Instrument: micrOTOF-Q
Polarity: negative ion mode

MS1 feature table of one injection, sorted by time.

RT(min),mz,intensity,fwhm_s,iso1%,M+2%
17.46,520.913,7.3e2,5,-,-
17.46,452.922,7.1e2,4,-,-
17.46,384.938,8.1e2,4,-,-
17.47,724.872,2.1e2,3,-,-
17.48,848.564,4.5e2,6,-,-
17.50,182.987,3.0e2,2,-,-
17.52,817.526,4.5e2,3,-,-
17.52,710.492,1.7e2,3,-,-
17.52,984.605,5.2e2,3,-,-
17.53,325.182,5.8e2,3,-,-
17.53,182.992,4.8e2,2,-,-
17.53,817.515,3.5e2,4,-,-
17.53,395.262,1.9e2,2,-,-
17.54,311.166,7.1e2,4,-,-
17.54,685.485,5.0e2,5,-,-
17.54,709.491,3.4e2,2,-,-
17.54,339.203,1.8e2,3,-,-
17.55,984.617,4.0e2,3,43,-
17.57,100.935,1.9e2,6,-,-
17.60,588.898,4.5e2,1,-,-
17.60,326.188,1.7e2,3,-,-
17.61,180.975,7.4e2,2,-,-
17.61,685.492,2.8e2,2,-,-
17.62,848.556,4.4e2,6,39,-
17.62,724.882,3.0e2,6,-,-
17.62,588.904,5.9e2,5,-,-
17.63,339.197,4.2e2,2,-,-
17.64,520.912,6.6e2,5,-,-
17.64,685.482,3.1e2,3,-,-
17.64,223.794,1.7e2,6,-,-
17.65,381.337,6.5e2,4,23,-
17.65,395.351,1.9e2,2,-,-
17.68,824.557,5.4e2,5,69,21
17.68,685.490,3.6e2,3,-,-
17.68,317.954,2.3e2,3,-,-
17.68,180.974,7.9e2,5,-,-
17.68,311.168,7.1e2,8,24,-
17.68,588.894,2.4e2,2,-,-
17.71,794.527,8.2e2,5,-,-
17.71,411.391,1.7e2,3,-,-
17.72,686.487,1.8e2,3,-,-
17.73,165.038,1.7e2,4,-,-
17.75,313.076,4.9e2,3,-,-
17.75,795.527,3.2e2,4,-,-
17.75,339.200,4.7e2,4,-,-
17.75,666.027,1.7e2,3,-,-
17.78,685.492,2.9e2,2,-,-
17.79,182.989,5.4e2,5,-,-
17.81,824.548,3.7e2,3,-,-
17.82,311.173,6.3e2,3,-,-
17.82,339.199,4.2e2,5,-,-
17.83,656.895,3.2e2,4,-,-
17.83,409.276,1.9e2,4,-,-
17.84,792.872,3.0e2,2,-,-
17.85,588.902,7.3e2,4,-,-
17.85,326.186,2.9e2,1,-,-
17.85,724.879,2.3e2,5,-,-
17.85,520.914,8.1e2,4,-,-
17.86,824.557,3.3e2,3,-,-
17.86,418.340,1.9e2,2,-,-
17.86,182.993,4.1e2,6,-,-
17.86,417.337,2.2e2,2,-,-
17.87,887.531,2.8e2,8,-,-
17.87,339.292,5.1e2,4,-,-
17.87,387.112,2.0e2,4,-,-
17.90,311.167,7.9e2,16,-,-
17.90,710.497,2.7e2,4,-,-
17.91,821.545,6.6e2,5,45,-
17.91,685.493,4.1e2,6,-,-
17.93,326.190,2.9e2,3,-,-
17.93,888.533,2.4e2,2,-,-
17.96,182.988,5.1e2,4,-,-
17.96,686.491,1.9e2,4,-,-
17.97,297.149,3.1e2,4,-,-
17.98,656.889,4.7e2,3,-,-
17.99,520.914,8.2e2,3,-,-
17.99,339.198,3.3e2,2,-,-
17.99,588.904,7.2e2,3,-,-
17.99,709.481,1.8e2,2,-,-
17.99,461.358,1.8e2,3,-,-
18.00,724.867,2.0e2,1,-,-
18.00,786.535,1.7e2,3,-,-
18.01,379.323,4.7e2,2,-,-
18.01,341.114,5.4e2,1,-,-
18.02,217.014,5.7e2,2,-,-
18.03,848.732,6.5e2,3,-,-
18.03,885.217,5.0e2,5,-,-
18.04,770.195,6.8e2,7,-,-
18.04,822.204,6.6e2,6,-,-
18.04,841.212,6.5e2,2,-,-
18.04,993.222,6.0e2,3,-,-
18.04,811.168,5.6e2,3,-,-
18.04,944.590,5.0e2,4,-,-
18.04,789.543,4.2e2,3,-,-
18.04,633.119,3.3e2,2,-,-
18.04,367.035,7.3e2,4,-,-
18.04,471.063,7.1e2,7,-,-
18.04,928.929,7.0e2,2,-,-
18.04,837.677,6.9e2,3,71,-
18.04,852.225,6.6e2,2,-,-
18.04,748.192,5.4e2,4,-,-
18.04,941.208,5.0e2,2,-,-
18.04,986.257,4.7e2,3,-,-
18.04,733.152,4.2e2,2,-,-
18.04,966.719,4.0e2,3,-,-
18.05,889.697,5.5e2,7,-,-
18.05,863.689,5.3e2,3,118,-
18.05,946.585,5.1e2,2,-,-
18.05,926.243,5.0e2,3,154,-
18.05,882.209,4.7e2,4,-,-
18.05,707.147,4.6e2,4,-,-
18.05,810.670,3.4e2,2,-,-
18.05,681.133,2.9e2,2,-,-
18.05,591.069,8.7e2,9,-,-
18.05,641.661,7.2e2,8,-,-
18.05,538.055,6.6e2,4,-,-
18.05,859.895,6.2e2,2,-,-
18.05,796.712,5.9e2,4,-,-
18.05,590.071,5.8e2,9,-,-
18.05,993.733,5.4e2,2,108,-
18.05,981.592,4.4e2,3,-,-
18.05,995.228,3.4e2,3,-,-
18.05,933.567,3.3e2,4,-,-
18.06,1004.771,8.6e2,3,-,-
18.06,952.756,6.7e2,4,-,-
18.06,981.757,6.1e2,3,-,-
18.06,941.707,5.9e2,7,-,-
18.06,874.235,5.9e2,3,-,-
18.06,967.219,4.9e2,9,-,-
18.06,838.673,4.1e2,3,-,-
18.06,754.688,3.6e2,3,-,-
18.06,708.137,3.5e2,3,-,-
18.06,811.680,7.2e2,4,-,-
18.06,900.733,7.2e2,7,-,-
18.06,859.573,6.8e2,4,-,-
18.06,978.269,5.9e2,8,138,-
18.06,434.024,5.8e2,3,-,-
18.06,862.691,5.8e2,3,-,-
18.06,833.190,5.4e2,2,-,-
18.06,786.168,5.4e2,3,-,-
18.06,529.091,5.3e2,1,-,-
18.06,926.914,4.2e2,6,-,-
18.06,580.111,3.6e2,8,-,-
18.07,822.716,7.5e2,4,-,-
18.07,744.691,7.1e2,9,-,-
18.07,759.656,6.6e2,1,88,-
18.07,778.178,4.8e2,2,-,-
18.07,914.215,3.9e2,2,-,-
18.07,985.610,2.8e2,3,-,-
18.08,826.211,8.7e2,2,-,-
18.08,807.195,8.3e2,3,-,-
18.08,910.234,8.0e2,3,67,-
18.08,892.915,7.5e2,5,-,-
18.08,989.250,5.7e2,5,-,-
18.08,840.889,5.3e2,8,126,-
18.08,889.203,5.0e2,2,-,-
18.08,937.244,4.4e2,4,-,-
18.08,789.872,3.8e2,7,89,-
18.08,1002.916,2.9e2,2,-,-
18.08,807.709,2.8e2,3,-,-
18.08,1003.609,2.6e2,4,-,-
18.08,382.010,6.3e2,5,-,-
18.08,616.661,6.2e2,3,-,-
18.08,992.735,4.8e2,4,-,-
18.08,961.252,4.5e2,4,-,-
18.08,424.064,4.1e2,2,-,-
18.08,978.928,3.9e2,4,-,-
18.08,971.560,3.4e2,3,-,-
18.09,894.247,8.3e2,2,-,-
18.09,718.177,6.5e2,4,64,-
18.09,996.261,5.4e2,6,-,-
18.09,963.931,5.3e2,5,-,-
18.09,967.715,4.7e2,4,-,-
18.09,372.052,4.6e2,4,-,-
18.09,1002.589,4.4e2,5,-,-
18.09,933.229,4.4e2,2,-,-
18.09,424.070,4.3e2,5,-,-
18.09,910.578,8.6e2,14,84,-
18.09,406.090,8.5e2,13,-,-
18.09,982.262,6.1e2,9,-,-
18.09,951.248,5.9e2,5,67,-
18.09,315.020,5.1e2,7,-,-
18.09,733.144,4.8e2,3,109,-
18.09,874.219,4.7e2,3,-,-
18.09,890.196,4.6e2,4,-,-
18.09,829.681,4.1e2,3,-,-
18.09,845.210,4.1e2,2,-,-
18.09,904.259,3.9e2,3,-,-
18.10,927.927,7.1e2,3,-,-
18.10,354.079,5.9e2,12,-,-
18.10,915.197,5.7e2,2,-,-
18.10,988.743,5.0e2,6,-,-
18.10,986.249,4.6e2,7,-,-
18.10,926.252,4.2e2,2,-,-
18.10,911.571,7.7e2,2,99,-
18.10,1003.249,5.5e2,5,86,-
18.10,956.249,5.4e2,7,-,-
18.10,755.176,4.2e2,3,-,-
18.11,671.173,6.8e2,5,-,-
18.11,367.030,6.7e2,6,-,-
18.11,619.151,6.6e2,4,-,-
18.11,900.238,6.0e2,6,-,-
18.11,842.559,5.4e2,2,-,-
18.11,892.896,5.1e2,2,-,-
18.11,978.949,4.8e2,4,-,-
18.11,848.234,4.6e2,4,-,-
18.11,758.657,4.4e2,7,-,-
18.11,784.669,4.2e2,5,-,-
18.11,728.167,3.8e2,2,-,-
18.11,992.718,3.6e2,2,-,-
18.11,615.657,3.5e2,8,-,-
18.11,826.709,3.0e2,2,-,-
18.11,972.236,3.0e2,3,-,-
18.11,858.562,8.5e2,12,-,-
18.11,434.025,8.1e2,6,-,-
18.11,996.597,6.8e2,10,-,-
18.11,785.662,5.9e2,8,63,-
18.11,302.063,5.3e2,7,-,-
18.11,760.153,5.0e2,5,-,-
18.11,985.241,4.8e2,8,-,-
18.11,210.991,4.6e2,8,-,-
18.11,806.539,4.2e2,4,-,-
18.11,840.208,3.1e2,3,-,-
18.11,987.248,3.0e2,3,-,-
18.12,693.176,8.6e2,13,-,-
18.12,952.739,8.1e2,2,-,-
18.12,836.685,5.9e2,7,-,-
18.12,811.177,5.8e2,2,-,-
18.12,707.644,4.5e2,3,-,-
18.12,910.719,4.2e2,4,-,-
18.12,470.058,3.9e2,4,-,-
18.12,966.713,3.7e2,5,-,-
18.12,935.733,3.3e2,3,-,-
18.13,903.751,8.6e2,3,-,-
18.13,946.574,5.4e2,3,-,-
18.13,944.592,4.8e2,4,-,-
18.13,993.722,4.3e2,2,-,-
18.13,912.234,4.0e2,4,-,-
18.13,859.562,8.1e2,12,-,-
18.13,858.718,6.5e2,3,-,-
18.13,806.694,6.5e2,4,-,-
18.13,96.010,6.4e2,14,-,-
18.13,616.645,5.7e2,2,-,-
18.13,329.995,5.6e2,7,-,-
18.13,807.555,5.4e2,3,-,-
18.13,718.690,4.4e2,5,-,-
18.13,643.658,3.7e2,2,-,-
18.13,909.896,3.4e2,3,-,-
18.13,894.901,3.3e2,2,-,-
18.13,753.674,2.7e2,2,-,-
18.14,669.669,8.1e2,12,-,-
18.14,754.687,6.1e2,3,-,-
18.14,863.200,6.0e2,5,-,-
18.14,942.219,3.6e2,2,-,-
18.14,946.916,3.0e2,3,-,-
18.14,919.901,3.0e2,3,-,-
18.14,226.970,8.7e2,8,-,-
18.14,278.983,8.3e2,6,-,-
18.14,911.587,8.0e2,5,91,-
18.14,822.214,6.8e2,9,-,-
18.14,864.208,6.8e2,4,-,-
18.14,989.243,5.8e2,2,-,-
18.14,881.221,4.5e2,7,-,-
18.14,777.172,4.0e2,2,-,-
18.15,952.757,7.3e2,7,-,-
18.15,852.227,5.4e2,9,-,-
18.15,382.005,4.3e2,5,-,-
18.15,881.900,3.9e2,3,-,-
18.15,785.169,3.5e2,1,-,-
18.15,796.706,7.6e2,8,-,-
18.15,848.714,6.7e2,2,-,-
18.15,996.613,6.4e2,5,-,-
18.15,754.183,5.2e2,4,-,-
18.15,810.676,4.3e2,4,-,-
18.15,812.174,3.3e2,5,-,-
18.16,836.673,4.1e2,2,-,-
18.16,926.239,4.0e2,6,-,-
18.16,926.928,3.9e2,3,-,-
18.16,961.254,2.6e2,1,-,-
18.16,927.592,8.6e2,3,104,-
18.16,929.739,7.7e2,4,-,-
18.16,993.235,4.6e2,5,-,-
18.16,892.901,4.3e2,2,-,-
18.16,862.684,3.2e2,2,-,-
18.17,981.758,7.5e2,7,-,-
18.17,841.227,7.0e2,3,-,-
18.17,981.594,5.3e2,3,-,-
18.17,916.224,5.3e2,2,-,-
18.17,998.930,4.4e2,8,-,-
18.17,755.185,4.3e2,3,-,-
18.17,952.259,3.0e2,2,-,-
18.18,874.735,7.9e2,10,-,-
18.18,824.872,7.9e2,3,-,-
18.18,822.712,7.6e2,9,-,-
18.18,852.214,5.8e2,3,-,-
18.18,806.553,5.8e2,8,-,-
18.18,842.566,5.2e2,7,-,-
18.18,1002.263,4.4e2,7,-,-
18.18,1002.916,5.2e2,3,-,-
18.18,790.196,4.9e2,6,-,-
18.18,985.261,4.1e2,3,-,-
18.18,1001.256,2.6e2,2,-,-
18.19,770.693,7.8e2,11,-,-
18.19,944.907,6.7e2,4,-,-
18.19,619.158,6.1e2,8,-,-
18.19,950.578,4.2e2,7,-,-
18.19,996.248,4.1e2,6,-,-
18.19,723.186,3.9e2,7,-,-
18.19,993.731,3.9e2,2,-,-
18.19,890.208,2.7e2,2,-,-
18.19,929.751,7.4e2,3,-,-
18.19,800.211,6.4e2,6,-,-
18.19,984.910,3.8e2,4,89,-
18.19,842.898,2.9e2,5,-,-
18.19,915.199,2.8e2,4,-,-
18.20,826.221,8.3e2,4,-,-
18.20,367.036,6.2e2,3,-,-
18.20,728.168,6.1e2,3,-,-
18.20,950.239,6.0e2,2,-,-
18.20,805.700,5.6e2,3,-,-
18.20,916.570,5.5e2,3,-,-
18.20,904.244,5.3e2,6,-,-
18.20,354.075,5.1e2,4,-,-
18.20,1002.590,3.9e2,2,-,-
18.20,150.029,3.8e2,7,-,-
18.20,883.225,2.6e2,2,-,-
18.20,770.193,6.7e2,3,-,-
18.20,962.751,6.6e2,2,-,-
18.20,935.726,3.8e2,4,-,-
18.20,933.227,3.8e2,6,-,-
18.20,696.196,3.7e2,3,-,-
18.20,892.239,2.9e2,2,-,-
18.21,893.580,8.3e2,4,-,-
18.21,199.039,8.3e2,14,-,-
18.21,963.924,7.4e2,3,-,-
18.21,910.590,7.3e2,3,-,-
18.21,946.589,5.7e2,5,-,-
18.21,968.252,5.6e2,6,91,-
18.21,967.231,5.1e2,3,-,-
18.21,985.601,4.2e2,7,-,-
18.21,753.177,3.2e2,7,-,-
18.21,863.550,2.4e2,3,-,-
18.22,842.226,6.6e2,5,-,-
18.22,951.246,5.3e2,9,110,-
18.22,911.920,4.8e2,3,-,-
18.22,1002.924,4.4e2,2,-,-
18.22,1004.274,4.3e2,3,-,-
18.22,807.549,4.0e2,4,-,-
18.22,978.246,3.9e2,2,-,-
18.22,995.253,3.1e2,3,-,-
18.22,174.957,2.9e2,3,-,-
18.22,928.591,8.4e2,3,-,-
18.22,878.238,8.4e2,11,-,-
18.22,833.202,6.4e2,6,-,-
18.22,842.214,6.4e2,4,-,-
18.22,874.222,5.5e2,3,-,-
18.22,728.665,5.3e2,4,-,-
18.22,840.891,4.9e2,3,-,-
18.22,779.682,4.2e2,3,-,-
18.22,830.191,3.2e2,2,-,-
18.23,848.731,6.8e2,5,-,-
18.23,831.704,5.7e2,5,-,-
18.23,984.911,5.0e2,2,-,-
18.23,864.555,3.8e2,6,-,-
18.23,932.917,3.2e2,3,-,-
18.23,829.211,3.0e2,5,-,-
18.23,884.216,7.7e2,8,-,-
18.23,695.686,7.5e2,3,-,-
18.23,929.739,6.8e2,3,-,-
18.23,893.902,6.8e2,3,-,-
18.23,744.697,6.0e2,6,-,-
18.23,831.692,5.9e2,5,-,-
18.23,859.894,5.7e2,6,-,-
18.23,968.917,5.6e2,6,-,-
18.23,950.901,5.4e2,5,-,-
18.23,718.180,4.6e2,3,-,-
18.23,936.733,4.6e2,5,-,-
18.23,863.877,4.0e2,5,-,-
18.23,828.222,2.1e2,3,-,-
18.24,926.736,8.6e2,8,-,-
18.24,910.720,8.5e2,6,-,-
18.24,806.883,6.8e2,10,-,-
18.24,893.222,6.8e2,4,-,-
18.24,899.234,5.7e2,5,-,-
18.24,841.889,5.7e2,3,-,-
18.24,894.586,5.3e2,2,-,-
18.24,847.224,5.1e2,2,45,-
18.24,978.929,4.2e2,4,-,-
18.24,677.152,4.1e2,3,-,-
18.24,950.921,3.9e2,4,-,-
18.24,754.186,7.4e2,3,-,-
18.24,841.217,6.8e2,5,-,-
18.24,935.742,6.4e2,5,-,-
18.24,874.727,6.2e2,3,-,-
18.24,911.578,4.9e2,2,-,-
18.24,982.257,4.6e2,4,-,-
18.24,986.255,4.4e2,3,-,-
18.24,926.230,4.0e2,1,-,-
18.25,961.745,8.1e2,7,-,-
18.25,754.175,7.2e2,3,-,-
